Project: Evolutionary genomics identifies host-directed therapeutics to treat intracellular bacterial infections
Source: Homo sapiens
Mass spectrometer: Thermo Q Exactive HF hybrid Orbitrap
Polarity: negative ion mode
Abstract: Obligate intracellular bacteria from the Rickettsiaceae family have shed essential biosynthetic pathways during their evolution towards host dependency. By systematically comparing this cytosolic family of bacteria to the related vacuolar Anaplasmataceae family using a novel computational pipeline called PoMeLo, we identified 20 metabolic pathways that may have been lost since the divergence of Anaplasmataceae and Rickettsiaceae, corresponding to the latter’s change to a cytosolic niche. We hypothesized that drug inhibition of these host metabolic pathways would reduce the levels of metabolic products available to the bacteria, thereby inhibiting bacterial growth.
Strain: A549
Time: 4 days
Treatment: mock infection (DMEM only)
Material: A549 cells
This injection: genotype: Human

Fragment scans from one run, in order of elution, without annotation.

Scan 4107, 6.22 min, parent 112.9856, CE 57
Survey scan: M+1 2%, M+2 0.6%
# LARGE (above 40% of base peak)
68.9957
# SMALL (below 10%)
112.9858

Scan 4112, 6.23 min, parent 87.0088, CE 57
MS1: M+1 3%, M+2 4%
# LARGE (above 40% of base peak)
87.0088
# MEDIUM (10-40%)
55.0044

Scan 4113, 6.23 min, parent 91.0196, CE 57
# LARGE (above 40% of base peak)
50.1909 72.1778 81.0664 83.9934 88.1810

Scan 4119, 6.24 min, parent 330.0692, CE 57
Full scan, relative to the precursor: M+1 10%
# LARGE (above 40% of base peak)
61.9882
# SMALL (below 10%)
62.3903 67.7248 81.0355 154.6567 160.7370 274.5646

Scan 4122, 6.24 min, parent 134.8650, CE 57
# LARGE (above 40% of base peak)
134.8654
# SMALL (below 10%)
73.0592 74.0395 92.0250 129.0134

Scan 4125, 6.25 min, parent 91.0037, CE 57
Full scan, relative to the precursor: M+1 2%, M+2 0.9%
# LARGE (above 40% of base peak)
78.0856

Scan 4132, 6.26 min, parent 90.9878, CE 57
# LARGE (above 40% of base peak)
78.0436 80.0999

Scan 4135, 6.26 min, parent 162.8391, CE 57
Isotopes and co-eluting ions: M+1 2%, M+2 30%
# LARGE (above 40% of base peak)
162.8391
# SMALL (below 10%)
76.1028 92.9955 118.9925

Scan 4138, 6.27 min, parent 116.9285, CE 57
# LARGE (above 40% of base peak)
99.9259 116.9284
# MEDIUM (10-40%)
73.0294

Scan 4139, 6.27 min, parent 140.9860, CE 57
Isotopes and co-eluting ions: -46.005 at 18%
# LARGE (above 40% of base peak)
58.7516 68.0772 73.7854 75.8089 78.0169 92.2075 116.2205

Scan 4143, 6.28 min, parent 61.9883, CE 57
# LARGE (above 40% of base peak)
61.9882

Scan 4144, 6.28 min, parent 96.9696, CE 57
# LARGE (above 40% of base peak)
78.9591
# MEDIUM (10-40%)
96.9695

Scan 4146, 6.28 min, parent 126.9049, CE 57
# LARGE (above 40% of base peak)
126.9049
# SMALL (below 10%)
54.9163 57.0555

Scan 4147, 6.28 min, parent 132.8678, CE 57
# LARGE (above 40% of base peak)
132.8678
# SMALL (below 10%)
58.6157 92.2810 99.9261 105.0435 116.7309

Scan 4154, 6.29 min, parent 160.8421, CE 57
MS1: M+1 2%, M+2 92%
# LARGE (above 40% of base peak)
160.8421
# MEDIUM (10-40%)
57.0344 99.0451
# SMALL (below 10%)
59.0137 101.0245

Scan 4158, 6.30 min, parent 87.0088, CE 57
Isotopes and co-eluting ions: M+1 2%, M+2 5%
# LARGE (above 40% of base peak)
87.0087
# MEDIUM (10-40%)
71.4243

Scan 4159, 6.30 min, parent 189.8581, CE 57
# LARGE (above 40% of base peak)
143.8651 161.8758
# MEDIUM (10-40%)
61.9883 112.0406 189.8583
# SMALL (below 10%)
55.0553 63.9926 101.9518 126.0792

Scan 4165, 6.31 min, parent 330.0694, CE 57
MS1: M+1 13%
# LARGE (above 40% of base peak)
61.9883
# SMALL (below 10%)
55.6452 67.9603 93.5829 122.7532 171.7580 218.7081 291.2774

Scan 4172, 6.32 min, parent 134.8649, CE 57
# LARGE (above 40% of base peak)
134.8652
# SMALL (below 10%)
92.0254 104.9155

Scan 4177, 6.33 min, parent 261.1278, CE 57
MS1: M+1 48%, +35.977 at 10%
# LARGE (above 40% of base peak)
261.1280
# MEDIUM (10-40%)
130.0870
# SMALL (below 10%)
56.1302 107.6587 116.8816 118.4382

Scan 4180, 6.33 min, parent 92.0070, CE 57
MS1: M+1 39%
# LARGE (above 40% of base peak)
64.5866 67.1814

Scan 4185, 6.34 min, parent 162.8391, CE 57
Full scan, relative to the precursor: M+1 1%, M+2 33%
# LARGE (above 40% of base peak)
162.8391
# SMALL (below 10%)
92.9956 118.9921 142.9925

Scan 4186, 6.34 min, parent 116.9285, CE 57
# LARGE (above 40% of base peak)
99.9258 116.9285
# MEDIUM (10-40%)
73.0293
# SMALL (below 10%)
63.9891 101.8542

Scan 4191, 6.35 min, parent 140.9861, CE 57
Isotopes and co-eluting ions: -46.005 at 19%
# LARGE (above 40% of base peak)
96.7787 108.1876 112.1308 112.4321 114.4745

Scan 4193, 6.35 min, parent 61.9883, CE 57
# LARGE (above 40% of base peak)
61.9883

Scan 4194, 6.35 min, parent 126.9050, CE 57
# LARGE (above 40% of base peak)
126.9049
# SMALL (below 10%)
91.9606

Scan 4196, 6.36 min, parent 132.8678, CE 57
# LARGE (above 40% of base peak)
132.8679
# SMALL (below 10%)
80.6004 125.4461

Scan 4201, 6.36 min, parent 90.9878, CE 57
# LARGE (above 40% of base peak)
69.0490 86.6599

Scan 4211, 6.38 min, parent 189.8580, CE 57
# LARGE (above 40% of base peak)
143.8651 161.8756
# MEDIUM (10-40%)
61.9882 189.8580
# SMALL (below 10%)
101.9519 112.0409 164.9236

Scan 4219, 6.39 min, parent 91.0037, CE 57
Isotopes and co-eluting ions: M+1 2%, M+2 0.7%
# LARGE (above 40% of base peak)
62.0799 63.3061 70.9562 72.3163 75.6525 85.6859

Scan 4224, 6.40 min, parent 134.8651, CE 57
# LARGE (above 40% of base peak)
134.8653
# SMALL (below 10%)
64.5393 118.4515 124.9731

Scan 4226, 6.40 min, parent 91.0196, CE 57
# LARGE (above 40% of base peak)
58.5283

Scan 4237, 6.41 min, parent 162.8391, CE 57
# LARGE (above 40% of base peak)
162.8391
# SMALL (below 10%)
60.9490 83.9946 92.9956 118.9924

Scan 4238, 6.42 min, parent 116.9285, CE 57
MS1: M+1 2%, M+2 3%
# LARGE (above 40% of base peak)
99.9257 116.9286
# MEDIUM (10-40%)
73.0293
# SMALL (below 10%)
51.9181 96.1192

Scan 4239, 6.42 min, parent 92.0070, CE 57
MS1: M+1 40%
# LARGE (above 40% of base peak)
88.2474 89.6265

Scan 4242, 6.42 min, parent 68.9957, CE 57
# LARGE (above 40% of base peak)
181.1481 258.5593 515.2346 1052.9409

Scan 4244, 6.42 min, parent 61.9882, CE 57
# LARGE (above 40% of base peak)
61.9882

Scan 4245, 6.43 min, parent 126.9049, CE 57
# LARGE (above 40% of base peak)
126.9049
# SMALL (below 10%)
126.8779 126.9279 126.9378

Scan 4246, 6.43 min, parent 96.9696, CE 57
# LARGE (above 40% of base peak)
78.9590
# MEDIUM (10-40%)
96.9693

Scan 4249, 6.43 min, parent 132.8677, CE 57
# LARGE (above 40% of base peak)
132.8679
# SMALL (below 10%)
54.8681 71.0139 75.5054 76.2415

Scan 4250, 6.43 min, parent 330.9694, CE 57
# LARGE (above 40% of base peak)
454.8656 915.8606 977.9258 1279.9124

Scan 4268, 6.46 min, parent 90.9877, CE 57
# LARGE (above 40% of base peak)
58.4443 70.8420

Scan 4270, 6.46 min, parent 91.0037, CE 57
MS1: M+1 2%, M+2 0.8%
# LARGE (above 40% of base peak)
51.8979

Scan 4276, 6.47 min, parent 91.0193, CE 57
# LARGE (above 40% of base peak)
50.7032 50.9303 55.1282 69.8965 74.1866

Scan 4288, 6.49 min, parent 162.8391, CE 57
# LARGE (above 40% of base peak)
162.8391
# SMALL (below 10%)
92.9766 92.9957 118.9923 137.0496 137.0611 142.9919 148.9737

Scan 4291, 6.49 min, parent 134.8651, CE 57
# LARGE (above 40% of base peak)
134.8653
# SMALL (below 10%)
118.4433

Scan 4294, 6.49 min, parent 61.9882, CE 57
# LARGE (above 40% of base peak)
61.9882

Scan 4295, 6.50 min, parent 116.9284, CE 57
# LARGE (above 40% of base peak)
99.9258 116.9284
# MEDIUM (10-40%)
73.0294
# SMALL (below 10%)
111.1423

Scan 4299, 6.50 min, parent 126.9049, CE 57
# LARGE (above 40% of base peak)
126.9049
# SMALL (below 10%)
110.4785

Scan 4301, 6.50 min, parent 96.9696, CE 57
# LARGE (above 40% of base peak)
78.9590
# MEDIUM (10-40%)
96.9696

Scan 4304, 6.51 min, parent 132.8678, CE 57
# LARGE (above 40% of base peak)
132.8677
# SMALL (below 10%)
53.4473 53.6249 103.0850 126.7431
